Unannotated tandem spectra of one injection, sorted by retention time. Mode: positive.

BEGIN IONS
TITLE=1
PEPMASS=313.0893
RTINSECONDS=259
156.077 100
108.044 29
156.010 23
311.084 23
245.102 14
149.062 13
157.083 13
154.061 12
155.071 11
218.025 10
157.016 6
173.059 6
159.065 6
230.080 6
157.051 6
105.034 6
131.001 6
149.012 5
99.043 5
167.023 4
202.108 4
END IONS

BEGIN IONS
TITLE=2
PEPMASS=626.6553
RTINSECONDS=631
623.033 100
624.034 77
541.009 17
190.902 12
559.018 12
625.045 6
476.992 6
478.989 6
284.817 5
542.013 4
622.032 4
291.923 4
394.979 4
END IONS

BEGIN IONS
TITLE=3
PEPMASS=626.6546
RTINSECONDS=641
623.032 100
624.035 73
541.010 12
625.037 11
542.017 10
478.998 8
477.992 7
540.003 6
190.899 6
559.018 5
289.930 5
END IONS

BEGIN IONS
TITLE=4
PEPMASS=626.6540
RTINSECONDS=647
623.032 100
624.036 60
541.002 12
625.039 12
478.990 10
559.017 10
190.902 9
542.002 6
622.028 6
477.989 5
END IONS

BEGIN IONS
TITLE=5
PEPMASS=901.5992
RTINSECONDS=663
901.596 100
190.898 4
475.286 3
707.457 3
157.122 3
765.496 3
649.414 2
END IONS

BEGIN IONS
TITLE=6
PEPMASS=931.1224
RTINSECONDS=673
931.118 100
417.244 6
87.044 4
929.141 3
823.544 3
533.330 3
877.723 3
591.367 3
203.130 2
928.647 2
END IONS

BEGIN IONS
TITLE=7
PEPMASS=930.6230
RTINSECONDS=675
930.618 100
417.248 5
591.364 4
823.539 4
707.459 3
117.091 3
533.343 3
765.485 3
99.080 2
END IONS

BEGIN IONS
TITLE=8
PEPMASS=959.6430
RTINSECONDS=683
959.640 100
903.738 7
957.650 6
533.328 6
904.739 6
957.164 6
591.368 5
475.289 5
649.412 4
87.044 4
707.456 4
823.542 4
359.198 4
157.121 4
175.136 4
881.602 4
200.120 3
307.269 3
233.173 3
END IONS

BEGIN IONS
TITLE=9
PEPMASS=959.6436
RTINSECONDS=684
959.642 100
533.330 7
903.751 6
475.284 6
765.487 6
707.459 5
307.262 5
417.243 4
87.046 4
80.950 4
591.373 4
881.575 3
200.123 3
957.655 3
824.543 3
649.430 3
957.159 3
936.635 2
END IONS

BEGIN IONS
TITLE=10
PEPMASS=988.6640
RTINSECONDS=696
988.661 100
986.681 8
765.497 5
591.357 5
649.416 5
881.593 4
707.449 3
END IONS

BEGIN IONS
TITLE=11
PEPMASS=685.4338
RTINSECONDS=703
685.439 100
685.326 5
END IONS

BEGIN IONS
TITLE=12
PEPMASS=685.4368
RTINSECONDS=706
685.437 100
609.397 1
END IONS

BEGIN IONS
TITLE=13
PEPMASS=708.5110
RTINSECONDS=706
607.393 100
663.455 94
551.329 88
495.267 69
664.457 47
608.398 42
552.332 32
496.272 23
553.337 12
665.463 10
609.396 8
439.205 8
708.510 5
497.278 4
551.209 4
705.468 4
440.208 4
383.138 3
706.531 3
686.458 3
64.979 2
610.404 2
END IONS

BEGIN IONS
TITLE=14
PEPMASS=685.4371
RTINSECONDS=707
685.437 100
END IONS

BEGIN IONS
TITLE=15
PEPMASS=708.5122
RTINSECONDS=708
607.392 100
551.331 89
663.454 70
495.267 63
608.396 48
664.457 36
552.334 34
496.268 21
439.210 17
665.466 10
609.402 9
706.141 8
553.337 7
705.467 5
705.799 5
END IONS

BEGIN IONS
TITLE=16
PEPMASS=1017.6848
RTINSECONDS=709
1017.682 100
307.261 6
1015.702 6
649.411 5
765.482 5
END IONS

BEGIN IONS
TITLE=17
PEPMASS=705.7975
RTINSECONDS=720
705.803 100
607.397 11
690.466 9
475.290 9
551.334 8
394.241 8
690.126 8
452.279 8
663.454 7
417.245 6
533.330 6
539.352 6
226.949 5
481.303 5
END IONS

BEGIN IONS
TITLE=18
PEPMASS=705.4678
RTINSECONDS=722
705.466 100
690.124 8
551.322 6
607.405 6
495.276 6
475.296 5
END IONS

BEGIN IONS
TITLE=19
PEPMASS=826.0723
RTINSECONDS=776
826.070 100
176.068 9
554.368 9
157.124 8
496.840 7
670.949 7
641.437 6
816.043 5
END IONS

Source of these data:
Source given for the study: food metagenome
Mass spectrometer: maXis
Study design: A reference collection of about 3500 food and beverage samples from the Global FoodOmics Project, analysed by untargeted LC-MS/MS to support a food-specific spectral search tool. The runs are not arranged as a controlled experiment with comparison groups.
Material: food and beverage
Extract: ethanol
Method: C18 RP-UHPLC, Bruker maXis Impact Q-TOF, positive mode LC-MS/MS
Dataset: Global Foodomics dataset 3500
MassIVE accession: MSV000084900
